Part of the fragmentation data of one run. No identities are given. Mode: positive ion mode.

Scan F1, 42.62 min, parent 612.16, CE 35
mass/charge;norm. int.
304.06;1000
303.04;889
465.97;344
464.80;102
449.68;93

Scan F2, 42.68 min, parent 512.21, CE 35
mass/charge;norm. int.
365.14;1000
437.21;81

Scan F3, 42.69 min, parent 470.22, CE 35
mass/charge;norm. int.
452.21;1000
331.16;208
275.21;159
313.11;147
285.20;146
434.19;102
406.27;60
257.12;51
136.94;47
303.16;41
164.96;40

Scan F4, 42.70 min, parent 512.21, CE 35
mass/charge;norm. int.
366.23;1000
365.16;312
438.25;91

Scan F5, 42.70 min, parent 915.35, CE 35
mass/charge;norm. int.
883.30;1000
758.09;539
726.17;169
700.34;163
879.21;143
897.07;125
855.27;104
865.16;98
847.14;93

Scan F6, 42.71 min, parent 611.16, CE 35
mass/charge;norm. int.
303.15;1000
465.02;196
592.32;51
550.18;42

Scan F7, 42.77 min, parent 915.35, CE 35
mass/charge;norm. int.
883.16;1000
758.13;620
700.26;183
879.27;147
897.19;138
726.08;135
865.19;122
855.28;105
744.22;60
847.16;59
839.42;54

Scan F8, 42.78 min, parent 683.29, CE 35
mass/charge;norm. int.
651.24;1000
639.25;727
526.22;712
665.21;588
633.05;347
607.17;263
468.27;231
614.94;172
675.08;159
319.14;132
673.79;118
647.19;116
671.13;108
635.54;82
636.16;68
623.40;62
613.82;58
655.08;57

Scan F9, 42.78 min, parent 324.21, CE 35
mass/charge;norm. int.
268.12;1000

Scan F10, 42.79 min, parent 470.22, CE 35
mass/charge;norm. int.
452.18;1000
331.25;250
275.21;157
285.25;135
434.20;122
313.23;96
257.21;80
406.30;65
303.06;58
266.99;48
454.10;46
164.85;44
416.08;41

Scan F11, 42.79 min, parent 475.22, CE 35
mass/charge;norm. int.
443.09;1000
425.08;985
457.17;613
318.18;463
439.10;206
459.53;116
429.37;94
304.13;85
475.15;78
465.75;67
191.25;64
431.12;62
428.22;54
156.15;53
209.06;48
333.19;48
217.21;46

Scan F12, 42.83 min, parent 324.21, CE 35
mass/charge;norm. int.
268.10;1000

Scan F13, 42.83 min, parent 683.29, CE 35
mass/charge;norm. int.
526.21;1000
651.34;913
639.26;574
665.28;557
647.12;493
633.24;415
337.97;258
670.53;231
634.21;120
607.00;110
662.81;110
512.10;109
610.72;104
589.55;102
321.18;94
231.03;94
371.30;86
637.10;86

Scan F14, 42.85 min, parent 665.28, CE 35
mass/charge;norm. int.
647.22;1000
510.21;120
615.24;68
633.34;56

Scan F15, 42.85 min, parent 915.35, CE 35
mass/charge;norm. int.
883.25;1000
758.14;513
865.14;131
897.19;111
700.29;109
726.15;89
879.26;67
847.05;55
839.24;49
855.16;47
599.36;41
682.06;41

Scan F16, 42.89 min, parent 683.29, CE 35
mass/charge;norm. int.
526.21;1000
665.20;524
651.16;497
647.24;354
633.10;331
639.41;246
607.26;200
512.42;155
623.37;150
525.51;130
337.29;121
666.22;111
321.01;110
615.08;102
629.02;99
320.25;98
616.09;92
648.57;87

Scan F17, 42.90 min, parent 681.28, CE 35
mass/charge;norm. int.
645.17;1000
663.12;782
319.25;431
337.01;373
301.18;258
649.20;145
631.17;116
524.07;99
630.38;96
259.11;71
313.18;64
345.17;64
300.56;41
536.32;40

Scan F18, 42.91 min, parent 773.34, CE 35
mass/charge;norm. int.
667.10;1000
635.19;319
510.11;81
604.21;80
741.11;65

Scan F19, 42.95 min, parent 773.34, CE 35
mass/charge;norm. int.
667.10;1000
635.29;311
510.14;88
604.38;79
272.05;61
755.36;47
741.30;45

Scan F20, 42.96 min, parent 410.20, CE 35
mass/charge;norm. int.
306.98;1000
324.96;501
324.28;292
374.81;186
288.89;115
392.40;67
347.12;64
356.99;64
393.19;63
163.02;52

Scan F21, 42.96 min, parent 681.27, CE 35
mass/charge;norm. int.
645.21;1000
663.25;558
337.01;500
319.19;275
631.13;238
662.64;172
301.10;151
644.52;145
259.19;114
524.18;65
648.98;59
630.53;52
613.06;44
344.85;42

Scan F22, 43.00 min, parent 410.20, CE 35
mass/charge;norm. int.
306.89;1000
324.90;528
288.90;145
375.05;124
324.00;110
392.20;77
347.09;61
357.15;44

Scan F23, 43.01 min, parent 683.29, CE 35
mass/charge;norm. int.
665.97;1000
527.23;700
636.61;469
522.13;205
382.58;181
652.16;169
648.25;162
511.39;129
385.87;126
526.20;124
497.52;102
504.08;93
429.21;92
653.31;89
666.95;82
608.08;81
495.27;75
251.19;74

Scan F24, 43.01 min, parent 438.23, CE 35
mass/charge;norm. int.
307.05;1000
420.16;251
288.91;201
392.09;176
421.22;160
375.16;130
393.01;128
324.72;125
357.08;66
429.67;64
132.10;60
271.25;52
162.98;47
144.81;45
204.11;42

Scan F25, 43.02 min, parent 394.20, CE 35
mass/charge;norm. int.
263.01;1000
376.18;293
235.09;201

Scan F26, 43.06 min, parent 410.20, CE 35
mass/charge;norm. int.
306.92;1000
324.69;617
288.93;168
374.98;96
347.15;76
392.15;53

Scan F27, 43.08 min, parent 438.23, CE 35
mass/charge;norm. int.
306.83;1000
289.02;256
361.12;189
420.35;177
392.03;171
162.75;148
315.09;133
419.56;126
324.68;117
393.12;91
357.06;76
272.81;76
288.38;72
421.19;68
131.88;49
317.22;45
428.61;44
144.90;43

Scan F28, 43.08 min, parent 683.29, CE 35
mass/charge;norm. int.
526.34;1000
527.16;722
648.23;595
671.97;383
652.16;343
665.97;299
618.88;296
347.11;223
284.33;223
428.73;222
666.60;220
524.21;218
676.11;194
646.27;182
305.22;182
495.23;164
301.18;158
675.22;157

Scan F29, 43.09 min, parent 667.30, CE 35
mass/charge;norm. int.
510.21;1000
631.24;263
635.22;228
649.21;164
617.17;121

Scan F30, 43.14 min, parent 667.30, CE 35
mass/charge;norm. int.
510.20;1000
631.16;245
635.20;174
649.12;130
617.19;102

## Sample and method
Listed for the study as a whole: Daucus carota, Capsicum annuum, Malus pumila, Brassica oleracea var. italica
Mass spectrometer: LTQ-FT (Thermo Fisher Scientific)
Sample: tissue: fruit; isolate: KDRI2022_SE62_KP014; organism: Cucurbita maxima
Title: LC-MS analysis of 15 vegetables and fruits
Repository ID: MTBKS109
